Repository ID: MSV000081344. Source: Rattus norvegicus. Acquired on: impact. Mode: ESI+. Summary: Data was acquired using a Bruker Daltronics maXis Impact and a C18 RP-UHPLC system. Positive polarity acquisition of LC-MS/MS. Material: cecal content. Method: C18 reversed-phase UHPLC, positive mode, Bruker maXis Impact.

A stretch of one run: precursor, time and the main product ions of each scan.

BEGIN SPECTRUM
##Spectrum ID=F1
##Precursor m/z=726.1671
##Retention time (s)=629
Product m/z	intensity
117.0903	15.2
186.1227	12.3
380.2481	12.2
438.2886	18.0
447.2900	17.4
467.3094	23.3
496.3311	13.6
505.3363	17.3
621.4225	12.6
726.1675	100.0
END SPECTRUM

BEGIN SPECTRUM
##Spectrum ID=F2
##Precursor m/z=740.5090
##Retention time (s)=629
Product m/z	intensity
117.0920	10.1
175.1332	10.6
389.2531	14.2
438.2891	11.3
491.3110	10.7
505.3297	9.7
563.3795	10.8
621.4160	10.1
737.5027	16.3
740.5076	100.0
END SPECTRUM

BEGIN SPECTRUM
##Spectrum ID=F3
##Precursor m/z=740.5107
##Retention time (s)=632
Product m/z	intensity
117.0903	8.6
175.1340	8.0
233.1757	7.7
380.2485	6.8
438.2906	9.9
518.8419	7.3
621.4215	6.1
737.5125	10.5
738.5098	7.2
740.5102	100.0
END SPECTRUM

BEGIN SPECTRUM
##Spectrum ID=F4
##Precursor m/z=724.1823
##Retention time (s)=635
Product m/z	intensity
117.0916	97.9
175.1335	87.7
389.2474	90.1
409.2652	97.5
447.2926	95.2
467.3084	94.1
496.3315	88.4
505.3365	100.0
621.4164	84.4
679.4592	83.6
END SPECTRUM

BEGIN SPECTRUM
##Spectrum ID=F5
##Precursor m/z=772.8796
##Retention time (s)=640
Product m/z	intensity
117.0915	82.6
157.1212	47.5
438.2927	78.0
447.2914	66.5
482.3183	49.6
496.3307	55.1
511.3400	100.0
563.3751	62.7
593.3950	64.8
737.4915	53.0
END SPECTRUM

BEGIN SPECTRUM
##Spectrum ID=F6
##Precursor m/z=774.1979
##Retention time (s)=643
Product m/z	intensity
117.0899	17.0
157.1218	13.0
389.2521	13.5
453.2945	12.5
467.3144	12.7
482.3104	12.8
496.3286	14.4
554.3749	11.7
725.5017	14.3
774.1983	100.0
END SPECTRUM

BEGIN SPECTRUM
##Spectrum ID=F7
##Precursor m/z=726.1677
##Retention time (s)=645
Product m/z	intensity
117.0917	12.5
380.2493	11.3
389.2534	10.5
438.2863	13.9
447.2940	14.3
467.3122	16.2
496.3338	11.9
505.3342	11.2
525.3527	11.7
726.1679	100.0
END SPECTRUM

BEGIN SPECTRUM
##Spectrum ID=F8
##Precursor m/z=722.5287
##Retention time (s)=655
Product m/z	intensity
117.0924	99.4
175.1312	79.9
380.2475	77.9
409.2665	69.0
438.2896	68.7
447.2921	71.2
467.3131	73.4
496.3351	100.0
505.3353	71.0
563.3755	76.3
END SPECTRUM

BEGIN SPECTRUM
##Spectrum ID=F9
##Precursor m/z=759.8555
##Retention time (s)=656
Product m/z	intensity
99.0804	6.8
117.0905	10.6
190.9020	7.0
438.2904	6.8
447.2922	7.6
460.3009	11.2
525.3510	8.5
525.8608	7.1
756.4987	7.7
759.8546	100.0
END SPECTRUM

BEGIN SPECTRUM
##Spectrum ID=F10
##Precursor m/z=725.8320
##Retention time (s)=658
Product m/z	intensity
389.2502	8.0
409.2688	8.5
438.2877	7.5
467.3105	9.0
496.3352	7.5
505.3293	8.5
525.3560	7.2
525.8599	6.7
679.4620	9.1
725.8336	100.0
END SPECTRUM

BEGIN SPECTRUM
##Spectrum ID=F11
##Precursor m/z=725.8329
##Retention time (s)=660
Product m/z	intensity
117.0902	8.5
380.2477	8.0
409.2701	8.4
438.2934	9.5
447.2959	10.0
467.3142	13.9
554.3669	10.7
563.3773	7.6
679.4656	10.6
725.8336	100.0
END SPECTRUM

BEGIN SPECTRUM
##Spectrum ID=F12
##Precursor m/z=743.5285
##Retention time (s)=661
Product m/z	intensity
186.1249	64.8
313.1985	64.8
438.7877	60.5
447.2858	64.4
467.3112	81.0
496.3243	57.3
525.3533	62.1
563.3752	70.4
679.4611	59.7
740.5121	100.0
END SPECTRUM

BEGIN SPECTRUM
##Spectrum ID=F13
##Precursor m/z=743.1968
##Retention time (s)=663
Product m/z	intensity
87.0450	65.8
380.2512	57.4
409.2648	56.1
438.2908	97.7
447.2929	100.0
467.3023	57.1
525.3523	50.8
563.3761	61.7
621.4233	47.7
740.1708	46.9
END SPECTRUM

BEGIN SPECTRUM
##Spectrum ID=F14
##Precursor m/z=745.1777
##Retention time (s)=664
Product m/z	intensity
117.0917	10.3
409.2645	11.1
438.2888	17.1
447.2913	11.4
467.3089	8.9
496.3289	13.5
505.3352	8.8
525.3506	10.0
737.5034	11.3
745.1816	100.0
END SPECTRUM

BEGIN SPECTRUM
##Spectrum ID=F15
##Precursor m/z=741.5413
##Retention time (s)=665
Product m/z	intensity
117.0919	61.1
438.2924	100.0
447.2933	91.7
467.3127	49.6
496.3326	57.9
496.8351	47.6
505.3368	59.0
554.3790	50.1
679.4571	61.6
737.5066	69.8
END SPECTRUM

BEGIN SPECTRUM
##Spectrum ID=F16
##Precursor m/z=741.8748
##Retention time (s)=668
Product m/z	intensity
157.1049	47.0
175.1315	44.8
389.2481	45.8
409.2685	67.6
438.2939	77.9
467.3114	100.0
496.3300	66.8
525.3508	66.3
621.4132	55.1
737.4998	57.8
END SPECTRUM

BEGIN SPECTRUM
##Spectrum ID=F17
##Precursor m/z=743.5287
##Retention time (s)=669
Product m/z	intensity
117.0911	79.8
175.1329	65.9
438.2914	73.8
447.2953	85.6
467.3092	100.0
496.3297	88.2
505.3357	83.5
525.3504	68.7
563.3806	66.3
679.4584	79.2
END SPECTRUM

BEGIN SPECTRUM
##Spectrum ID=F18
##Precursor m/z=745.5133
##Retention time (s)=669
Product m/z	intensity
117.0923	13.9
380.2467	11.5
409.2688	15.2
438.2920	19.9
447.2958	13.3
467.3068	14.5
496.3328	18.3
505.3341	13.6
679.4633	13.9
745.5156	100.0
END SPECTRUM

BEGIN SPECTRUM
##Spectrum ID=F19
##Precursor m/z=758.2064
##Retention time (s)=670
Product m/z	intensity
117.0909	62.0
175.1334	60.3
389.2533	49.3
402.2607	48.3
431.2831	100.0
438.2934	56.2
460.3042	73.3
496.3365	51.7
563.3820	49.0
756.5009	53.4
END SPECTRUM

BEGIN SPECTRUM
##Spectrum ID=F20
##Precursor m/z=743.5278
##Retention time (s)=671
Product m/z	intensity
175.1345	84.7
380.2472	70.3
438.2885	94.5
447.2967	79.2
467.3090	91.0
496.3345	78.5
505.3352	100.0
563.3759	81.6
679.4573	65.2
737.5012	80.3
END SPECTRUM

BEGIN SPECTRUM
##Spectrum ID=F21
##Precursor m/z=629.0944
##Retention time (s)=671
Product m/z	intensity
90.9784	6.9
158.9646	13.0
226.9521	11.2
285.0117	7.2
299.0618	6.7
355.0725	12.2
356.0709	5.9
447.2971	5.9
621.4207	9.0
629.0981	100.0
END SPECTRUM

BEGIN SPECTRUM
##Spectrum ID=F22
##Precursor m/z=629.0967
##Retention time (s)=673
Product m/z	intensity
117.0906	7.8
158.9640	9.8
223.0651	6.8
226.9530	5.4
355.0667	8.8
356.0615	4.8
380.2499	5.8
389.2483	10.1
447.2902	7.7
629.0936	100.0
END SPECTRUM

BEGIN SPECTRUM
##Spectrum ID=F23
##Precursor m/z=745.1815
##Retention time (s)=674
Product m/z	intensity
380.2489	9.0
409.2674	10.5
438.2913	13.9
447.2938	8.9
467.3060	10.1
496.3296	8.7
525.3541	10.5
563.3766	8.6
737.5008	11.9
745.1803	100.0
END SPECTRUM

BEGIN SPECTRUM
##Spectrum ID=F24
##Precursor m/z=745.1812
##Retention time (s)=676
Product m/z	intensity
380.2470	7.7
389.2512	8.5
409.2675	9.3
438.2904	10.3
447.2939	8.7
467.3094	12.7
496.3279	10.0
505.3329	8.0
737.5056	10.4
745.1810	100.0
END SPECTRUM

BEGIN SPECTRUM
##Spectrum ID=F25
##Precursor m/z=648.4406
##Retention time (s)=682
Product m/z	intensity
107.9656	6.4
226.9474	7.0
438.2944	6.5
438.7909	5.2
496.3211	7.6
629.1165	7.9
645.5311	5.0
646.4323	5.7
648.4406	100.0
END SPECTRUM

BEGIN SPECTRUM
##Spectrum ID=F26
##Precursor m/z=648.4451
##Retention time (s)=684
Product m/z	intensity
107.9695	5.2
117.0934	5.7
158.9649	5.3
175.1325	6.1
226.9509	5.1
313.1982	7.1
389.2543	6.9
409.2649	6.5
496.3266	5.7
648.4431	100.0
END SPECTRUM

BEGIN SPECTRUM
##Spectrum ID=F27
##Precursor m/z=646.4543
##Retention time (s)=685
Product m/z	intensity
107.9676	65.3
117.0927	76.9
158.9640	66.9
175.1319	64.1
331.2090	50.0
389.2547	97.5
447.2884	45.9
496.3255	49.2
505.3374	51.7
621.4124	100.0
END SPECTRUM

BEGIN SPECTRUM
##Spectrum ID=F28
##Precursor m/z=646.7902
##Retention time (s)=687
Product m/z	intensity
157.1036	41.9
158.9638	56.9
175.1338	37.6
389.2524	45.6
409.2661	83.5
438.2896	47.7
447.2889	100.0
467.8236	37.9
505.3304	52.9
621.4138	53.8
END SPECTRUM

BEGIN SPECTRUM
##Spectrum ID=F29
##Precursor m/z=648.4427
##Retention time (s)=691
Product m/z	intensity
117.0903	8.7
389.2575	6.5
409.2683	6.2
409.7719	4.7
438.2850	5.6
438.7921	4.8
447.2965	8.6
467.3137	6.5
621.4232	5.0
648.4437	100.0
END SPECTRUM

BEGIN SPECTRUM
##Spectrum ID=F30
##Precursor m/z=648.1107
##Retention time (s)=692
Product m/z	intensity
117.0910	7.8
158.9622	5.8
226.9510	5.6
389.2537	6.3
438.2907	5.6
447.2906	9.3
467.3063	6.4
505.3384	7.8
563.3780	8.2
648.1095	100.0
END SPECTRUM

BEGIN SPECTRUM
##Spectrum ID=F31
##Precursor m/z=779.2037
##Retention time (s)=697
Product m/z	intensity
175.1319	10.1
226.9511	8.9
313.2024	6.1
380.2450	6.1
431.2772	6.4
460.3016	5.9
505.3393	7.7
607.4104	6.2
608.4098	6.2
779.2044	100.0
END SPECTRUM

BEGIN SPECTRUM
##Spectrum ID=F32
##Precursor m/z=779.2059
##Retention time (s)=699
Product m/z	intensity
117.0900	10.4
157.1035	5.3
158.9656	6.6
226.9504	6.9
431.2917	6.2
431.7889	5.6
460.3007	5.5
496.3317	6.3
679.4630	8.3
779.2042	100.0
END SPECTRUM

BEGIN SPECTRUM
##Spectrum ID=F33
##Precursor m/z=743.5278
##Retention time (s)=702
Product m/z	intensity
157.1078	54.1
175.1332	61.9
226.9555	45.6
389.2499	81.4
409.2654	100.0
438.2814	71.3
447.2963	65.1
467.3076	77.5
505.3352	53.8
737.5055	67.4
END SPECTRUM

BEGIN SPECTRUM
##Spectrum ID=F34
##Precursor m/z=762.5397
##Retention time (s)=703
Product m/z	intensity
90.9773	44.1
117.0910	45.9
226.9514	100.0
380.2502	41.3
389.2535	54.6
438.2781	48.0
467.3054	60.3
496.3350	73.4
737.5083	48.6
760.1774	49.1
END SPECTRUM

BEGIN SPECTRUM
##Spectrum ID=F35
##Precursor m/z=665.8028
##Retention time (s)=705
Product m/z	intensity
90.9779	41.3
117.0900	33.8
158.9626	72.9
226.9517	100.0
380.2497	16.4
438.2831	24.1
447.3050	16.5
505.3348	20.7
563.3769	30.0
621.4167	22.5
END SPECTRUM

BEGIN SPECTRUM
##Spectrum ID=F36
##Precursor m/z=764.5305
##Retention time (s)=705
Product m/z	intensity
226.9533	13.1
380.2504	11.6
389.2502	8.3
409.2708	10.5
438.2907	14.0
447.2941	8.7
467.3098	17.4
496.3311	14.2
737.5109	8.8
764.5299	100.0
END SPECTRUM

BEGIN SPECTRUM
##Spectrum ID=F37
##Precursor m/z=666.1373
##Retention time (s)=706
Product m/z	intensity
90.9786	31.5
117.0930	20.1
158.9657	81.5
175.1341	19.5
186.1190	18.2
226.9512	100.0
313.2032	19.5
447.2956	29.5
467.3113	17.5
663.4601	18.3
END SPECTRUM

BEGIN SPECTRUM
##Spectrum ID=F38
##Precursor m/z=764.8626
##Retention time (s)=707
Product m/z	intensity
158.9675	14.1
226.9515	17.2
380.2477	13.5
389.2543	14.9
409.2635	10.8
467.3102	16.9
505.3343	12.8
525.8579	10.4
737.5009	10.8
764.8631	100.0
END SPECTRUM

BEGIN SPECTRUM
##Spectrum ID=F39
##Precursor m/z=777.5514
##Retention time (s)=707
Product m/z	intensity
103.0757	46.3
117.0914	100.0
175.1340	47.5
226.9542	54.1
402.2619	45.9
460.3053	58.4
460.7998	47.5
518.3380	47.9
547.3676	58.4
549.3611	47.1
END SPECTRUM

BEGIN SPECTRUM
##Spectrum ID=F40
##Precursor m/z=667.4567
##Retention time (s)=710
Product m/z	intensity
117.0915	7.5
158.9650	8.4
226.9528	19.0
389.2528	6.7
409.2712	5.8
447.2946	7.1
467.3148	4.5
563.3762	5.6
621.4249	6.3
667.4547	100.0
END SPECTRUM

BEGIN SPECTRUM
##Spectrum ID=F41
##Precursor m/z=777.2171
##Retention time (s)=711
Product m/z	intensity
117.0909	87.3
175.1315	63.8
226.9522	56.1
409.2742	77.5
489.3254	76.5
525.3555	53.1
547.3705	70.4
665.4539	55.6
723.4963	100.0
737.5072	60.7
END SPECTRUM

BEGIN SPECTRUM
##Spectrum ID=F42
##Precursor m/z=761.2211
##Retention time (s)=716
Product m/z	intensity
117.0916	77.2
380.2442	54.1
409.2675	81.1
438.2878	100.0
447.2932	60.5
467.3047	71.8
496.3327	53.4
525.3568	56.0
679.4553	65.2
737.4993	57.2
END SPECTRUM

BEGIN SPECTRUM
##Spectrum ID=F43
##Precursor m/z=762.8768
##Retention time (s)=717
Product m/z	intensity
117.0914	100.0
175.1339	74.5
226.9519	79.6
380.2432	83.0
409.2681	79.2
438.2906	93.8
525.3517	84.8
554.3705	88.1
679.4584	67.9
737.5011	67.5
END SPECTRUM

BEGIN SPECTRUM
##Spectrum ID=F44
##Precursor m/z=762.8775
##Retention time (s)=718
Product m/z	intensity
117.0902	61.3
226.9516	77.9
389.2496	57.5
438.2896	81.1
447.2915	73.5
467.3119	77.2
496.3329	100.0
505.3348	67.5
525.3477	52.2
621.4225	56.4
END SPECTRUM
